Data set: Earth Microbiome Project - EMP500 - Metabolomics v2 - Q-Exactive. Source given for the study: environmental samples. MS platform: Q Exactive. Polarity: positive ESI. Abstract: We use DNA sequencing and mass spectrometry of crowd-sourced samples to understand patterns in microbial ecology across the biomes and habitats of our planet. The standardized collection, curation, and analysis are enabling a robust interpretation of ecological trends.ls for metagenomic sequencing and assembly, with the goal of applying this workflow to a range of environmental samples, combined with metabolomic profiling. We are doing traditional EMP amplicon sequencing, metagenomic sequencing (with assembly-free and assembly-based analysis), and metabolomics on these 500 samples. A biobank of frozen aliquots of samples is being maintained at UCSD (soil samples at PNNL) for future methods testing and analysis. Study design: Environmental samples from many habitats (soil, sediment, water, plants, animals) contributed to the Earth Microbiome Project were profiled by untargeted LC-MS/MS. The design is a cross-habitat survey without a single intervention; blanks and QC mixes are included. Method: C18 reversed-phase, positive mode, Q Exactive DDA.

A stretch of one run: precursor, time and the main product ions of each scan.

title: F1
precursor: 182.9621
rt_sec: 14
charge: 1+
data:
  - [162.9937, 100]
  - [134.9988, 87]
  - [153.0094, 57]
  - [172.9780, 13]
  - [116.9883, 10]
  - [144.9832, 9]

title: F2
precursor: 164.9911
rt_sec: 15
data:
  - [119.0190, 100]
  - [142.0349, 69]
  - [154.0216, 50]
  - [131.0188, 44]
  - [160.0146, 37]
  - [151.0089, 35]
  - [101.0083, 29]
  - [134.9988, 21]
  - [145.0167, 20]
  - [137.0294, 15]
  - [104.9924, 14]
  - [153.0086, 13]
  - [132.0192, 12]
  - [164.9913, 12]

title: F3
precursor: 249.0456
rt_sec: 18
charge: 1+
data:
  - [147.0137, 100]
  - [129.0032, 70]
  - [189.0242, 55]
  - [143.0189, 51]
  - [249.0455, 49]
  - [155.0188, 44]
  - [173.0294, 37]
  - [159.0137, 28]
  - [161.0294, 27]
  - [177.0243, 17]
  - [171.0137, 15]
  - [131.0189, 11]
  - [119.0189, 10]
  - [101.0083, 9]

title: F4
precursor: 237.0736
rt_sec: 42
data:
  - [237.0733, 100]
  - [137.1077, 42]
  - [220.1336, 31]
  - [101.0601, 24]
  - [55.0549, 16]
  - [72.0810, 15]
  - [115.1277, 14]
  - [147.0213, 14]
  - [61.0865, 11]

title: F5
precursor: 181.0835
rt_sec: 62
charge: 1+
data:
  - [181.0841, 100]
  - [135.0804, 15]
  - [163.0754, 13]
  - [163.1119, 12]
  - [95.0492, 9]
  - [93.0700, 9]
  - [121.0649, 9]
  - [121.1012, 8]
  - [139.0753, 8]
  - [123.0438, 6]
  - [111.0437, 5]
  - [79.0545, 5]
  - [109.1014, 5]
  - [125.0601, 5]

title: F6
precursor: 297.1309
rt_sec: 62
data:
  - [297.1310, 100]
  - [70.0653, 19]
  - [112.0869, 16]
  - [181.0139, 5]
  - [84.9800, 4]

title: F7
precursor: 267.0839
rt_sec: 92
data:
  - [267.0840, 100]
  - [70.0654, 63]
  - [192.0385, 51]
  - [112.0866, 47]
  - [264.9983, 29]
  - [141.0589, 21]
  - [92.9848, 21]
  - [107.0854, 19]
  - [128.1330, 16]

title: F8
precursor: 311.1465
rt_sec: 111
data:
  - [311.1461, 100]
  - [70.0653, 17]
  - [112.0868, 15]
  - [173.0209, 11]
  - [293.1361, 8]
  - [276.9684, 6]
  - [129.0405, 6]
  - [100.1096, 6]

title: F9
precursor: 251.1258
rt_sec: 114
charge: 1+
data:
  - [251.1250, 100]
  - [128.1590, 4]
  - [93.0696, 4]
  - [56.0032, 3]
  - [52.8935, 3]

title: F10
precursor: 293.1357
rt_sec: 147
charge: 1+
data:
  - [293.1359, 100]
  - [70.0654, 14]
  - [95.0495, 6]
  - [139.0381, 5]
  - [112.0870, 5]
  - [247.0257, 5]
  - [87.9407, 5]

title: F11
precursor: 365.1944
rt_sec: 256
data:
  - [365.1930, 100]
  - [99.0441, 11]
  - [347.1835, 10]
  - [95.0855, 7]
  - [123.0800, 7]
  - [81.0699, 7]
  - [86.0965, 7]
  - [133.1009, 7]
  - [165.0908, 7]
  - [149.0959, 7]
  - [107.0855, 6]
  - [109.0648, 6]
  - [95.0490, 6]
  - [125.0960, 6]

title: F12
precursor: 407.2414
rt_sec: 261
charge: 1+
data:
  - [407.2409, 100]
  - [125.0960, 13]
  - [99.0439, 11]
  - [81.0699, 11]
  - [265.1411, 11]
  - [135.0799, 11]
  - [121.0650, 11]
  - [371.2582, 11]
  - [95.0854, 11]
  - [149.0962, 10]
  - [121.1013, 10]
  - [71.0494, 10]
  - [147.1169, 10]
  - [111.0802, 9]

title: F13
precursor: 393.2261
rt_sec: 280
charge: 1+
data:
  - [393.2241, 100]
  - [123.0804, 32]
  - [99.0441, 32]
  - [125.0962, 32]
  - [127.1117, 28]
  - [205.1223, 26]
  - [109.0648, 24]
  - [119.0857, 22]
  - [107.0854, 21]
  - [121.1010, 19]
  - [375.2139, 19]
  - [163.1115, 19]
  - [93.0698, 18]
  - [149.0963, 18]

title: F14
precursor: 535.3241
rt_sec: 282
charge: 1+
data:
  - [535.3300, 100]
  - [379.2084, 15]
  - [309.1674, 14]
  - [393.2267, 12]
  - [119.0856, 11]
  - [93.0700, 11]
  - [125.0962, 10]
  - [123.0800, 10]
  - [249.1456, 10]
  - [83.0492, 10]
  - [335.1835, 10]
  - [69.0337, 9]
  - [95.0854, 9]
  - [149.0965, 8]

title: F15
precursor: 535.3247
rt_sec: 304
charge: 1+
data:
  - [535.3273, 100]
  - [125.0961, 28]
  - [184.0730, 27]
  - [107.0855, 26]
  - [309.1666, 26]
  - [81.0700, 24]
  - [193.1203, 23]
  - [393.2242, 23]
  - [291.1964, 20]
  - [104.1068, 20]
  - [95.0855, 19]
  - [335.1834, 18]
  - [97.1014, 16]
  - [251.1260, 14]

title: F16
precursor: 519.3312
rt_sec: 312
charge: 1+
data:
  - [519.3389, 100]
  - [107.0855, 29]
  - [125.0960, 27]
  - [95.0854, 21]
  - [119.0854, 19]
  - [163.1117, 19]
  - [123.0801, 16]
  - [127.1116, 16]
  - [105.0698, 16]
  - [363.2138, 16]
  - [97.1011, 16]
  - [81.0701, 16]
  - [109.1014, 15]
  - [121.1007, 14]

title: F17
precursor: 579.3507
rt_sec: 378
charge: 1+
data:
  - [579.3511, 100]
  - [335.2185, 13]
  - [109.1007, 11]
  - [93.0699, 11]
  - [81.0697, 11]
  - [79.0541, 11]
  - [125.0957, 10]
  - [107.0850, 10]
  - [67.0545, 9]
  - [131.0858, 9]
  - [95.0852, 9]
  - [97.1010, 9]
  - [479.0026, 8]
  - [95.0488, 8]

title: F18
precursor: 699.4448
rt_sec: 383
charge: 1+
data:
  - [699.4438, 100]
  - [101.0598, 14]
  - [89.0598, 13]
  - [95.0854, 11]
  - [83.0860, 10]
  - [105.0699, 9]
  - [107.0855, 8]
  - [109.1014, 7]
  - [125.0963, 7]
  - [81.0700, 7]
  - [165.0914, 7]
  - [55.0548, 6]
  - [293.6849, 6]

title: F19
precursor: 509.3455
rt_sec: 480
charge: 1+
data:
  - [509.3405, 100]
  - [81.0700, 14]
  - [95.0856, 12]
  - [71.0858, 11]
  - [57.0704, 11]
  - [89.0595, 8]
  - [69.0702, 7]
  - [83.0856, 6]
  - [121.1008, 6]
  - [135.1168, 6]
  - [107.0852, 6]
  - [97.1013, 6]
  - [125.0958, 5]
  - [133.0860, 5]

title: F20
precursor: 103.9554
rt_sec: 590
data:
  - [62.9294, 100]
  - [60.0813, 7]
  - [63.0010, 5]

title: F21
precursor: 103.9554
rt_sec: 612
data:
  - [62.9294, 100]
  - [80.9399, 5]

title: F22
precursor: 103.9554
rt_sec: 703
data:
  - [62.9295, 100]

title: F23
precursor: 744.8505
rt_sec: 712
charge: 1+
data:
  - [200.9522, 100]
  - [64.9777, 61]
  - [336.9272, 26]
  - [158.9643, 7]
  - [404.9139, 6]
  - [90.9767, 5]

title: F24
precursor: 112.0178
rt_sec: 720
data:
  - [70.9420, 100]
  - [88.9524, 55]
  - [89.0019, 39]
  - [98.0072, 19]
  - [106.9629, 13]
  - [71.9405, 6]
  - [88.0042, 5]

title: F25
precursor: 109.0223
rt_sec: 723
data:
  - [87.0040, 100]
  - [67.9352, 77]
  - [86.0064, 61]
  - [72.9373, 15]
  - [90.9476, 11]
  - [77.9989, 11]
  - [96.0092, 9]
  - [77.0012, 7]
  - [68.9429, 6]
  - [95.0116, 5]

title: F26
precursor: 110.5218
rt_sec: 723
data:
  - [87.0040, 100]
  - [77.9988, 16]
  - [88.0041, 11]
  - [72.9373, 7]
  - [96.0092, 6]
  - [90.9476, 5]
  - [97.0094, 5]

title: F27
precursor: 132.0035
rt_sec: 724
data:
  - [72.9374, 100]
  - [113.9636, 57]
  - [90.9476, 57]
  - [122.0191, 37]
  - [88.0042, 27]
  - [62.9294, 23]
  - [90.9032, 20]
  - [99.0032, 20]
  - [121.9660, 19]
  - [97.0094, 18]
  - [108.9582, 13]
  - [89.0019, 12]
  - [98.0072, 7]
  - [115.9639, 5]

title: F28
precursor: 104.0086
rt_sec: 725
data:
  - [97.0076, 100]
  - [62.9294, 44]
  - [78.9971, 16]
  - [99.0031, 8]
  - [60.9868, 7]
  - [58.0655, 4]

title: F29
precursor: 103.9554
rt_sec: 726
data:
  - [97.0076, 100]
  - [62.9294, 32]
  - [78.9972, 16]
  - [99.0032, 7]
  - [60.9869, 6]

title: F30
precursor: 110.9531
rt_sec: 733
data:
  - [88.0041, 100]
  - [97.0094, 59]
  - [87.0040, 50]
  - [69.9337, 23]
  - [70.9421, 22]
  - [88.9523, 12]
  - [51.9404, 12]
  - [67.9351, 8]
  - [69.9433, 5]
  - [96.0095, 5]
  - [106.0152, 5]

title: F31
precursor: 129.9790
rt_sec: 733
data:
  - [87.0041, 100]
  - [113.9636, 27]
  - [97.0076, 23]
  - [88.9525, 22]
  - [70.9420, 12]
  - [96.0093, 11]
  - [111.9682, 10]
  - [77.9988, 9]
  - [120.0236, 7]
  - [129.9787, 6]
  - [125.9611, 5]
  - [86.0066, 5]
  - [106.9628, 5]

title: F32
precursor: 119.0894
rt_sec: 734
data:
  - [119.0898, 100]
  - [59.9307, 30]
  - [78.9308, 8]
  - [97.0077, 7]
  - [60.0768, 6]
  - [91.0543, 6]
  - [77.9334, 5]
  - [59.0733, 5]
  - [95.9440, 4]
  - [68.9524, 4]
  - [96.9409, 3]
  - [72.9371, 3]
  - [100.9570, 3]
  - [59.0690, 3]

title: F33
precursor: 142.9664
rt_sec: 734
data:
  - [120.0235, 100]
  - [142.9670, 42]
  - [114.9655, 22]
  - [97.0074, 21]
  - [79.0181, 18]
  - [132.9763, 16]
  - [118.9675, 16]
  - [72.9373, 14]
  - [113.9636, 13]
  - [84.9598, 13]
  - [90.9476, 12]
  - [88.0232, 9]
  - [73.9378, 8]
  - [115.9636, 8]
